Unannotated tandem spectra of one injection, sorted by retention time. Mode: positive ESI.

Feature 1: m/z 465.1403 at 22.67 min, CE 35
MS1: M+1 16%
strong (>30%): 303.110

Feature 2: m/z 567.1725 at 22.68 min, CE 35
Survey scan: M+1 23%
strong (>30%): 435.091 405.064 273.079
medium (5-30%): 549.231 548.417 369.007 315.163 297.189 285.081
weak (<5%): 417.082

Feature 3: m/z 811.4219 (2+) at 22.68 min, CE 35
strong (>30%): 737.092 680.287
medium (5-30%): 1165.571 1066.464 793.626 788.530 736.416 722.845 681.101 666.244

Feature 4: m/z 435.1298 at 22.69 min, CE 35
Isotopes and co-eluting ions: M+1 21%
strong (>30%): 273.014
medium (5-30%): 417.161
weak (<5%): 391.092

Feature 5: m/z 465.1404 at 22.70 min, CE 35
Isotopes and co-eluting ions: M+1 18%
strong (>30%): 303.091

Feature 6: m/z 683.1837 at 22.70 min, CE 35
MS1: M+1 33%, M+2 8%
strong (>30%): 520.845 503.012
medium (5-30%): 665.662 665.037 545.801 485.022 416.379 381.190 358.739 315.288

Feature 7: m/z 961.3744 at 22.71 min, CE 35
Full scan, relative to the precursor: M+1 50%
strong (>30%): 929.190 804.179 791.290 773.165 772.169 746.319
medium (5-30%): 911.145 893.271 823.206 755.292

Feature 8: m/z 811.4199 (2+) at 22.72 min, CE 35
strong (>30%): 737.534 736.729 680.261
medium (5-30%): 1165.502 1066.515 793.659 788.559 722.834 680.952 666.258

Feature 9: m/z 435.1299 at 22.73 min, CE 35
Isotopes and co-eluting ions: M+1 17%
strong (>30%): 273.080
medium (5-30%): 417.275 399.214
weak (<5%): 426.310 259.075 239.186

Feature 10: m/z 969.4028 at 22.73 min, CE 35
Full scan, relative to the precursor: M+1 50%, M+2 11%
strong (>30%): 937.195 807.165 775.152 645.145 613.268
medium (5-30%): 919.255 814.200 806.398 684.173 652.156

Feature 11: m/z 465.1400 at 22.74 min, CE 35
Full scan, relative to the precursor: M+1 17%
strong (>30%): 303.084
weak (<5%): 447.052

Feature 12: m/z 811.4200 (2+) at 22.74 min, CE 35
strong (>30%): 736.971 680.267
medium (5-30%): 1222.593 1165.530 1066.517 793.599 788.435 723.122 681.001 666.567

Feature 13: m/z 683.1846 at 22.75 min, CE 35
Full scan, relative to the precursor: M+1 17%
strong (>30%): 664.915 662.024 637.115 613.238 609.198 601.725 521.401 434.215 417.384 273.223

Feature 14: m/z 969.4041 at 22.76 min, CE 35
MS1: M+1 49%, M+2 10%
strong (>30%): 937.171 807.254 775.238 613.206
medium (5-30%): 919.264 814.216 806.427 652.306 645.150 644.498

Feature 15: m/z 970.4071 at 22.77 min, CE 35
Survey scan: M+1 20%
strong (>30%): 938.160 808.235 807.268 776.227
medium (5-30%): 937.133 775.164 646.291 645.231 614.209 613.218

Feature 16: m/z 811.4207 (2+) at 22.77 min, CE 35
strong (>30%): 788.503 737.429 736.739 680.252
medium (5-30%): 1165.568 1066.590 793.656 722.853 681.039 666.237

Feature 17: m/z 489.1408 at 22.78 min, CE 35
strong (>30%): 471.094 429.415 414.103 360.245 358.890 327.240 324.163 179.100
medium (5-30%): 279.091 161.969

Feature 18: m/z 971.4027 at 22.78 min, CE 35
strong (>30%): 939.404 938.729 809.223 777.224 647.238 615.168
medium (5-30%): 808.314 776.113 646.273 614.173

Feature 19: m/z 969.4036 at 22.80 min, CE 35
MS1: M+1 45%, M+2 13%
strong (>30%): 937.176 807.202 775.286 645.083 613.246
medium (5-30%): 919.200 901.245 814.090 806.185 684.291

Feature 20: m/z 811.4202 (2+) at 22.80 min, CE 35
strong (>30%): 736.904 680.324
medium (5-30%): 1222.530 1165.527 1164.657 788.877 788.272 738.004 723.053 666.227

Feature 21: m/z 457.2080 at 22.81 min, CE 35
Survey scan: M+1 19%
strong (>30%): 209.168
medium (5-30%): 165.153
weak (<5%): 191.216

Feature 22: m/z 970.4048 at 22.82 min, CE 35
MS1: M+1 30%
strong (>30%): 938.118 808.318 776.247 614.281
medium (5-30%): 920.246 807.218 775.418 646.346 645.186 613.231

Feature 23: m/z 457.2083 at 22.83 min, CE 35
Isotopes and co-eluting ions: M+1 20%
strong (>30%): 209.145
weak (<5%): 438.950 149.177

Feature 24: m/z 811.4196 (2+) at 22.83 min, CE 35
strong (>30%): 737.503 736.736 680.262
medium (5-30%): 1165.485 1066.431 793.575 788.553 723.077 680.974 666.482

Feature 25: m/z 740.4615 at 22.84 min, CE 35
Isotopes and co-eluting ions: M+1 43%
strong (>30%): 722.419
medium (5-30%): 723.454 255.257

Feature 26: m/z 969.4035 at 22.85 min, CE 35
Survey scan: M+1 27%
strong (>30%): 937.305 807.258 775.225 645.238 613.135
medium (5-30%): 919.222 814.166 806.079 684.140 643.252

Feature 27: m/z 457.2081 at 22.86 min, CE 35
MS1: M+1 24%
strong (>30%): 209.161
medium (5-30%): 438.961 421.039 165.189
weak (<5%): 151.171 149.184

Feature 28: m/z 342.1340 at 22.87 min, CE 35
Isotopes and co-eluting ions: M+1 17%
strong (>30%): 325.010 222.058
medium (5-30%): 205.067
weak (<5%): 283.225 204.121

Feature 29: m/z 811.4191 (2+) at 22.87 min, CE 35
strong (>30%): 737.474 736.755 680.273
medium (5-30%): 1165.601 1066.530 793.970 788.519 722.803 680.995 666.237

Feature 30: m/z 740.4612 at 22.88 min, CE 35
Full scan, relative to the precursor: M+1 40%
strong (>30%): 722.500
medium (5-30%): 723.568
weak (<5%): 255.221

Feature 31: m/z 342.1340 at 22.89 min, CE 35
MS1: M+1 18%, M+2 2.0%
strong (>30%): 325.134 222.094
medium (5-30%): 324.324 205.132
weak (<5%): 283.205 204.075 147.155

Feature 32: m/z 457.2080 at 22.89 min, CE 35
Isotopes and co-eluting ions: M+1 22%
strong (>30%): 438.900 209.176
medium (5-30%): 420.963 191.129 133.085
weak (<5%): 403.094 165.126

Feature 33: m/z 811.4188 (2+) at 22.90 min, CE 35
strong (>30%): 736.932 680.235
medium (5-30%): 1222.582 1165.605 1164.663 793.592 788.309 722.805 681.010 666.236

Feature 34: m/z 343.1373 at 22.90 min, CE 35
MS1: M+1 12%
strong (>30%): 326.145 223.094 222.103
medium (5-30%): 325.169 206.149 205.091 204.021
weak (<5%): 284.198

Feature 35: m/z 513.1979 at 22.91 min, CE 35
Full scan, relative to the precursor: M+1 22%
strong (>30%): 495.111 477.082 427.141 264.911 247.144
medium (5-30%): 497.350 494.249 333.399 229.166 187.143

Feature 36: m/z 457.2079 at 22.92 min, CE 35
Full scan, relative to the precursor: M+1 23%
strong (>30%): 438.956 191.143
medium (5-30%): 420.937 209.109 133.143
weak (<5%): 403.084

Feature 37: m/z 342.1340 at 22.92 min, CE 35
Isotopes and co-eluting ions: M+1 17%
strong (>30%): 325.117 222.117
medium (5-30%): 205.120
weak (<5%): 324.162 204.188 147.036

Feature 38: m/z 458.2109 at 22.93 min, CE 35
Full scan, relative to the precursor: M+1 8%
strong (>30%): 439.981
medium (5-30%): 421.932 404.058 210.240 192.172 191.213 133.044
weak (<5%): 377.993 367.729

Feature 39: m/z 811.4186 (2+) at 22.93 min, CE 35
strong (>30%): 737.473 736.775 680.246
medium (5-30%): 1165.515 1066.484 793.619 788.479 722.874 680.954 666.205

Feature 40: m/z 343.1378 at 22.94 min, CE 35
strong (>30%): 326.114 223.121 222.147
medium (5-30%): 325.283 206.146 205.125
weak (<5%): 284.227 147.096

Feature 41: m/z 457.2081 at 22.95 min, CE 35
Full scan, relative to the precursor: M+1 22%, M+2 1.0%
strong (>30%): 439.023 191.133
medium (5-30%): 438.401 421.117 209.141
weak (<5%): 420.494 403.062

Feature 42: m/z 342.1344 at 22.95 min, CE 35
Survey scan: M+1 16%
strong (>30%): 325.177 222.098
medium (5-30%): 324.304 205.097
weak (<5%): 204.079 147.094

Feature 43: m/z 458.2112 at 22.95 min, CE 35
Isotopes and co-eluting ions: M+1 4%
strong (>30%): 440.122
medium (5-30%): 430.310 421.920 403.983 210.198 209.144 192.031 191.159
weak (<5%): 394.943 384.225

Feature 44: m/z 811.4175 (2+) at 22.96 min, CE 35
strong (>30%): 736.918 680.459
medium (5-30%): 1222.538 1165.519 793.684 788.984 788.317 723.094 679.813 666.497

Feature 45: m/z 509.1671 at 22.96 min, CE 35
strong (>30%): 491.466 473.361 431.252 423.146 396.302
medium (5-30%): 499.797 481.367 465.227 427.820 347.269

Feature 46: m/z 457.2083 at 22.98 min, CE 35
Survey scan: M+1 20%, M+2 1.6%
strong (>30%): 439.137 191.187
medium (5-30%): 438.486 421.049 209.076 133.085
weak (<5%): 403.001

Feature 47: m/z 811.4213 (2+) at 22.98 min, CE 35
strong (>30%): 736.904 680.220
medium (5-30%): 1165.563 1066.432 793.764 788.580 737.890 722.799 681.015 666.193

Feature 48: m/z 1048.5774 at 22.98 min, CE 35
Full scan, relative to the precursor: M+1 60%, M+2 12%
strong (>30%): 1030.533
weak (<5%): 1031.530 916.442

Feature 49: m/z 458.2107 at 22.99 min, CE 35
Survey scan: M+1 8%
strong (>30%): 441.100 439.797 210.098
medium (5-30%): 443.227 421.684 413.142 377.304 363.755 319.824 192.203

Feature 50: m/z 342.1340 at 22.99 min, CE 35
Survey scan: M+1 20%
strong (>30%): 325.145 222.116
medium (5-30%): 324.188 205.126 177.065
weak (<5%): 204.211 147.130

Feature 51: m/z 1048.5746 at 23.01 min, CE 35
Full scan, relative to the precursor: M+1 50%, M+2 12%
strong (>30%): 1030.536
weak (<5%): 916.502

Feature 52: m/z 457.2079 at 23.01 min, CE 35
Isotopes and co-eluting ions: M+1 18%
strong (>30%): 440.226 439.043 421.134 191.068
medium (5-30%): 448.327 398.016 396.087 395.304 303.250 258.935

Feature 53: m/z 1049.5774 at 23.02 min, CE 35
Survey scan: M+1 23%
strong (>30%): 1031.530
weak (<5%): 917.570

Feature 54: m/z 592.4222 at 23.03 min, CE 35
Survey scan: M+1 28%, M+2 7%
strong (>30%): 574.433
medium (5-30%): 255.232
weak (<5%): 575.392

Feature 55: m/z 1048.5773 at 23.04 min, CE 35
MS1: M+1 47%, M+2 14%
strong (>30%): 1030.522
weak (<5%): 1031.490 916.580

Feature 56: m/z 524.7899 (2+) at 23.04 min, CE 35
strong (>30%): 507.241 506.156 481.267 460.137 359.204
medium (5-30%): 488.160 457.806 438.323 421.680 344.273

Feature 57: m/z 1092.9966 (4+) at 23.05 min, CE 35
strong (>30%): 1419.205 1381.439
medium (5-30%): 1413.523 1375.436 1364.590 1064.875 1060.181 1055.761 1053.550 1029.334

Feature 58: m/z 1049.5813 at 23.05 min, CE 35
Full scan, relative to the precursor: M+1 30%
strong (>30%): 1031.489
weak (<5%): 917.597

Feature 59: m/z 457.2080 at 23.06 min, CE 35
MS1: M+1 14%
strong (>30%): 209.170 191.158
medium (5-30%): 439.263 420.967 151.140 133.108
weak (<5%): 440.317 422.163 376.340 173.146

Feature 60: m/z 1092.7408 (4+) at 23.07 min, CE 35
strong (>30%): 1418.872 1381.195 1060.061
medium (5-30%): 1412.990 1400.917 1375.172 1064.282 1057.600 1055.655 1052.729

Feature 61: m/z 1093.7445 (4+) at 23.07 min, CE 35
strong (>30%): 1419.270 1381.537
medium (5-30%): 1413.638 1375.732 1364.844 1064.887 1060.429 1057.869 1053.405 1051.849

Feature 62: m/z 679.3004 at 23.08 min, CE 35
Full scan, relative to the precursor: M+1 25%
strong (>30%): 647.207 522.127
medium (5-30%): 661.182 643.189 629.233 611.236 508.032 490.146 464.302
weak (<5%): 401.244

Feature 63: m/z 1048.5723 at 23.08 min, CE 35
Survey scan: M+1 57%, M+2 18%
strong (>30%): 1030.482
weak (<5%): 916.484 412.361

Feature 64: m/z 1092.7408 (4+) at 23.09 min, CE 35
strong (>30%): 1418.452 1380.789 1059.735
medium (5-30%): 1412.604 1374.829 1347.067 1063.908 1051.023 1035.963 1031.688

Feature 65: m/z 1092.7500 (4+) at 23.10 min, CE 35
strong (>30%): 1419.025 1381.324 1064.471
medium (5-30%): 1418.345 1413.523 1412.719 1407.075 1060.128 1057.520 1055.831

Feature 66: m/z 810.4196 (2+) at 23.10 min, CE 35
strong (>30%): 736.976 736.305 680.451 679.819
medium (5-30%): 1165.513 1164.462 1065.474 788.094 722.621 665.817

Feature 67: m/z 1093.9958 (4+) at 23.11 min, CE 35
strong (>30%): 1419.658 1419.050 1413.689 1381.801 1375.830 1064.945 1060.421
medium (5-30%): 1338.328 1057.841 1053.640

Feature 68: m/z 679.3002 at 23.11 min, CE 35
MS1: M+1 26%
strong (>30%): 647.180 643.120 522.111
medium (5-30%): 661.199 629.277 611.190 603.284 508.012 490.134 464.294

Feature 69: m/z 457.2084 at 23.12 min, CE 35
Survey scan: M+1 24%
strong (>30%): 209.038 191.082
medium (5-30%): 438.998 421.254 163.179
weak (<5%): 439.984 403.328 147.143

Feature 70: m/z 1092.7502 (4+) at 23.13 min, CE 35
strong (>30%): 1419.265 1381.146 1064.625 1060.259
medium (5-30%): 1418.564 1413.144 1381.872 1375.641 1057.604 1055.791

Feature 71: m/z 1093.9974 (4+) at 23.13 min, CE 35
strong (>30%): 1419.768 1419.162 1413.612 1381.815 1060.535
medium (5-30%): 1375.884 1065.312 1064.654 1056.464 1053.688

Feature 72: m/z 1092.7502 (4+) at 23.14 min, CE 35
strong (>30%): 1418.521 1412.595 1380.917 1375.154 1059.738
medium (5-30%): 1363.859 1064.346 1055.653 1052.901 1050.901

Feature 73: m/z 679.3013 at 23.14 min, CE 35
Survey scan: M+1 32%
strong (>30%): 647.224 643.140 522.188
medium (5-30%): 661.218 629.153 611.181 603.238 508.135 490.129 464.267

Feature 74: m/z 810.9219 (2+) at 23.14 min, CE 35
strong (>30%): 736.542 680.055
medium (5-30%): 1165.594 1164.542 1065.388 793.443 788.094 737.398 722.602 666.039

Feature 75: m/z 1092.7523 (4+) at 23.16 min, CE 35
strong (>30%): 1418.888 1381.242
medium (5-30%): 1412.998 1369.496 1064.802 1064.093 1060.158 1057.378 1055.743 1053.201

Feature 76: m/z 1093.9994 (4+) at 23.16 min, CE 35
strong (>30%): 1420.083 1419.340
medium (5-30%): 1413.789 1382.175 1381.398 1064.926 1060.419 1057.669 1056.239 1053.760

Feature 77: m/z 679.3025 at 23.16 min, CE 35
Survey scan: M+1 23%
strong (>30%): 647.247 643.203 522.135
medium (5-30%): 661.125 629.259 611.229 508.080 490.214 464.291 401.290

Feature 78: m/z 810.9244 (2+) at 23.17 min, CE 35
strong (>30%): 736.961 736.308 680.471 679.824
medium (5-30%): 1165.575 1164.581 788.465 787.843 722.543 666.066

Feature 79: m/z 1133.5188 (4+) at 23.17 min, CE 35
strong (>30%): 1454.641 1417.088 1115.764 1112.922 1112.290 1100.531 1091.395 1086.726
medium (5-30%): 1444.893 1082.468

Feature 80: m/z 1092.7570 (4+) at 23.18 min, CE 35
strong (>30%): 1418.864
medium (5-30%): 1413.241 1381.508 1380.795 1375.246 1363.740 1064.469 1059.888 1057.425 1053.075

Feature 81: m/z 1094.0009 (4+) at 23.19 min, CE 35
strong (>30%): 1419.811 1419.135 1413.613 1381.672 1375.940 1065.133 1060.414
medium (5-30%): 1370.245 1057.918 1056.136

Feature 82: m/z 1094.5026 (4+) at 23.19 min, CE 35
strong (>30%): 1420.091 1419.462 1382.167 1065.208 1060.805 1056.468
medium (5-30%): 1413.903 1376.852 1376.011 1057.967

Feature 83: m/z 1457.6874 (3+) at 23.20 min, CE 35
strong (>30%): 1418.821 1413.258
medium (5-30%): 1419.599 1409.424 1407.136 1403.495 1381.373 1380.760 1374.933 1337.376

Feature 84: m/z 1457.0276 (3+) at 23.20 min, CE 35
strong (>30%): 1418.513
medium (5-30%): 1412.860 1412.227 1409.124 1406.923 1406.273 1403.496 1401.224 1380.834 1374.763

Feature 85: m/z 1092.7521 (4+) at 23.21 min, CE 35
strong (>30%): 1418.878 1381.101 1064.449 1060.165 1057.536
medium (5-30%): 1413.200 1375.379 1364.321 1055.741 1053.296

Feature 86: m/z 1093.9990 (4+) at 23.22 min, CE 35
strong (>30%): 1419.529 1381.750 1064.863 1060.461
medium (5-30%): 1414.039 1413.268 1375.907 1057.877 1056.030 1053.699

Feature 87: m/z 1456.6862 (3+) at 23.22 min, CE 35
strong (>30%): 1419.046 1418.428 1412.869 1409.799 1381.613 1380.899
medium (5-30%): 1407.119 1403.419 1386.333 1365.111

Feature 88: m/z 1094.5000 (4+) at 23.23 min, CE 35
strong (>30%): 1419.861 1382.013 1060.825
medium (5-30%): 1413.971 1382.708 1376.175 1065.217 1058.334 1056.447 1032.970

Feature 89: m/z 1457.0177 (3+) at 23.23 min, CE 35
strong (>30%): 1418.525 1412.662 1406.636
medium (5-30%): 1409.508 1403.530 1400.944 1380.848 1374.835 1368.878 1363.514

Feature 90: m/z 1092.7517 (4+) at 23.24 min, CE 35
strong (>30%): 1418.942
medium (5-30%): 1413.109 1381.633 1380.915 1369.598 1364.164 1064.565 1060.126 1057.413 1055.804

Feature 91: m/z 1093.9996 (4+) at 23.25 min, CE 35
strong (>30%): 1419.414 1381.587 1060.277
medium (5-30%): 1413.590 1382.332 1376.179 1064.775 1057.798 1051.508 1029.757

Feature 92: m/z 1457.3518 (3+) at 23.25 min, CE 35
strong (>30%): 1418.625 1412.634
medium (5-30%): 1413.349 1409.402 1408.722 1407.518 1406.770 1403.250 1380.840 1375.201

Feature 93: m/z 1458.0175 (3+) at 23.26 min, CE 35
strong (>30%): 1419.046 1413.653 1381.561
medium (5-30%): 1412.754 1409.583 1408.407 1407.380 1398.156 1375.640 1326.638

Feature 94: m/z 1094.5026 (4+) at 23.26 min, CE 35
strong (>30%): 1420.176 1419.464 1382.298 1065.257 1060.696 1057.871
medium (5-30%): 1413.668 1381.605 1376.655 1053.762

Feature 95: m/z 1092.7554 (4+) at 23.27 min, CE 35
strong (>30%): 1419.340 1418.724 1380.909 1059.977
medium (5-30%): 1413.536 1381.642 1375.198 1364.016 1064.417 1055.773

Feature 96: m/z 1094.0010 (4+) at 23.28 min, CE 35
strong (>30%): 1419.779 1419.094 1382.047 1381.412 1064.866 1060.511 1056.089
medium (5-30%): 1413.477 1058.040 1053.813

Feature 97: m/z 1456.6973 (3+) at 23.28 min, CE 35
strong (>30%): 1418.686 1412.863
medium (5-30%): 1409.312 1407.107 1401.684 1392.595 1380.855 1374.903 1369.451 1359.979

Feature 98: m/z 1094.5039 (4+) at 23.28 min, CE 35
strong (>30%): 1419.840
medium (5-30%): 1413.901 1382.446 1381.736 1376.190 1065.211 1060.882 1057.920 1053.843 1032.625

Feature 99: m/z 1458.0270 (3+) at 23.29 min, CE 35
strong (>30%): 1419.645 1419.027 1413.320 1407.378
medium (5-30%): 1412.698 1381.062 1372.015 1369.608 1343.865 1338.095

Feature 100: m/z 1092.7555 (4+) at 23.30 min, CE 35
strong (>30%): 1418.991 1381.190 1060.103
medium (5-30%): 1413.538 1412.769 1375.720 1064.478 1057.311 1056.010 1052.959

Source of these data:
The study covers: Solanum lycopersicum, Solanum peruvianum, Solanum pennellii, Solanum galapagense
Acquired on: LTQ-FT (Thermo Fisher Scientific)
Run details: organism: Solanum pimpinellifolium; cultivar: LA1589; tissue: fruit
Project: Comparison of fruit metabolites among tomato varieties 2
